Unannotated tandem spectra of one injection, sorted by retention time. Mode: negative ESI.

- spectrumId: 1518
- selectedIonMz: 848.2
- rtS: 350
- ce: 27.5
698.8/231
699.6/1000
700.6/788
725.6/121
726.6/154
727.6/206
784.6/119
786.7/141
797.7/338
798.6/243

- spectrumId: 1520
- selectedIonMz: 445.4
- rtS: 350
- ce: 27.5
191.0/97
295.3/33
313.3/1000
314.4/186
331.3/42
415.3/313
416.3/118
427.4/116
428.4/44

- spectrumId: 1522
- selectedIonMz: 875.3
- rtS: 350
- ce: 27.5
726.7/1000
727.6/566
741.6/434
742.7/269
743.8/102
752.8/178
753.6/391
754.5/127
797.6/116
812.5/266

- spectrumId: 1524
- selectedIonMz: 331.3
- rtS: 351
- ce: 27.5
313.4/1000
314.3/147
331.3/33

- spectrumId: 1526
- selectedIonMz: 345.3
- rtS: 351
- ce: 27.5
313.4/1000
314.3/128
331.3/33

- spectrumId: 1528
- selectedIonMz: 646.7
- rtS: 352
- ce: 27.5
364.5/326
365.4/598
390.4/1000
391.4/395
614.7/297
615.7/500
616.7/724
617.6/246
627.6/405
628.6/270

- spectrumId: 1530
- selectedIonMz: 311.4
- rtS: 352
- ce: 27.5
183.0/268
184.1/42
212.1/26
239.1/53
241.1/28
249.2/45
266.6/39
293.3/1000
294.4/235
311.4/228

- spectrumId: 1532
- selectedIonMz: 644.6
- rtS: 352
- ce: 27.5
261.2/213
364.4/349
365.5/527
388.4/214
390.5/943
391.5/235
612.6/338
614.6/1000
615.7/397
627.7/566

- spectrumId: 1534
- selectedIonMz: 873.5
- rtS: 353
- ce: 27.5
724.6/414
725.6/276
726.7/466
737.6/67
741.7/1000
742.8/41
750.6/50
751.7/52
752.7/72
796.4/171

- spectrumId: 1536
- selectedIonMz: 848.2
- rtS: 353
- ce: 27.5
698.9/297
699.6/1000
700.6/923
725.7/167
726.7/212
727.6/183
784.6/100
786.6/150
797.7/407
798.6/248

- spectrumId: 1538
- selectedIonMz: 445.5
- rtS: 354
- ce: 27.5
191.0/91
295.3/47
313.3/1000
314.3/244
331.4/49
415.4/323
416.4/115
427.4/114
428.5/46

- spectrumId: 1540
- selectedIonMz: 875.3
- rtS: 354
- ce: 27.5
726.6/1000
727.6/539
741.6/479
742.7/287
743.7/99
753.0/238
753.7/373
754.6/146
797.5/120
812.6/211

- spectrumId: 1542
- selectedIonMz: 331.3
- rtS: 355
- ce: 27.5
313.2/1000
314.2/255
331.3/58

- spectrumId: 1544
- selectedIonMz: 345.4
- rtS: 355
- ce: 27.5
313.3/1000
314.3/199
331.3/49

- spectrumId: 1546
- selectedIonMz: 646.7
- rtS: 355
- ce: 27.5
364.4/334
365.4/631
390.4/1000
391.4/413
614.7/368
615.7/537
616.6/812
617.6/277
627.6/434
628.6/268

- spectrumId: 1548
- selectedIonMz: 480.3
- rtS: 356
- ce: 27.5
409.3/1000
421.3/26
423.4/75
424.4/566
425.3/30
437.3/33

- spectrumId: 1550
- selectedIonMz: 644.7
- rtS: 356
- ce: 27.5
261.3/228
364.4/380
365.4/636
388.4/269
390.4/901
391.5/274
612.6/421
614.7/1000
615.6/361
627.6/704

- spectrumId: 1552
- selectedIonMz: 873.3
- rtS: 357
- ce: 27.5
724.6/420
725.7/177
726.7/72
737.6/35
741.6/1000
750.6/50
751.6/35
796.7/74
809.6/32
822.5/30

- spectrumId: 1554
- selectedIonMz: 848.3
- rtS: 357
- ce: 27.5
698.8/224
699.6/1000
700.6/896
701.5/178
725.6/148
726.8/283
727.6/372
786.6/246
797.7/268
798.7/205

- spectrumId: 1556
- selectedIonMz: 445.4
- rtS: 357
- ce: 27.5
191.1/105
295.2/49
313.3/1000
314.5/213
331.4/43
415.3/336
416.4/111
427.4/125
428.4/44

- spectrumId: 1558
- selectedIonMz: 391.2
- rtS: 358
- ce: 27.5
273.2/22
299.1/1000
317.2/439

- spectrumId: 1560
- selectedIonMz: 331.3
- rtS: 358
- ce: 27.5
313.3/1000
314.4/228
331.3/49

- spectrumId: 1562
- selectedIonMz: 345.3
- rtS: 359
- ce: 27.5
313.3/1000
314.3/221
331.3/51

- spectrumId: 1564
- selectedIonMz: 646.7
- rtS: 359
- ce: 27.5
364.5/301
365.4/556
366.4/268
390.4/1000
391.4/363
614.7/374
615.7/399
616.7/864
617.7/324
627.6/461

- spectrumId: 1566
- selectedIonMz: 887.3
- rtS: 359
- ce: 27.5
724.5/494
725.7/653
739.6/333
764.6/410
765.6/543
809.5/223
823.6/1000
824.6/808
825.6/545
826.7/534

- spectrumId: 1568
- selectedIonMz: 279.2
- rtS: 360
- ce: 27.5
259.2/52
261.2/1000
262.2/140

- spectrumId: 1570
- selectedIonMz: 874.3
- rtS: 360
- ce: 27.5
712.7/58
725.9/222
726.6/1000
741.7/466
742.8/314
752.7/134
753.6/134
796.6/100
797.6/81
812.6/56

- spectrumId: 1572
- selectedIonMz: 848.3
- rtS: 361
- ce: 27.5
698.5/161
699.6/1000
700.6/867
701.7/294
726.8/195
727.6/955
771.6/222
786.4/704
797.6/522
798.7/320

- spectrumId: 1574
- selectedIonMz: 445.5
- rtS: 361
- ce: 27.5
191.0/99
295.3/41
313.3/1000
314.3/224
331.3/36
415.4/370
416.4/98
427.4/120
428.4/42

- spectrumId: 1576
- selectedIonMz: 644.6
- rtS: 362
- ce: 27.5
261.2/216
364.5/322
365.4/473
388.4/312
390.4/794
391.5/234
612.6/351
614.7/1000
615.6/446
627.6/692

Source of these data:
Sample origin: Rattus norvegicus
MS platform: Thermo Q Exactive Orbitrap
Preparation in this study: Brain hemisphere flash frozen in liquid nitrogen; reversed phase ACE Excel 2 C18-PFP column (100 x 2.1 mm, 2 um); Thermo Q Exactive Orbitrap, positive and negative modes.
Material: brain tissue
Method: negative mode, reversed phase C18-PFP
Run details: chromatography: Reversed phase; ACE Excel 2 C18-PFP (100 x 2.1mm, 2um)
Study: Cocaine administration and withdrawal
Accession: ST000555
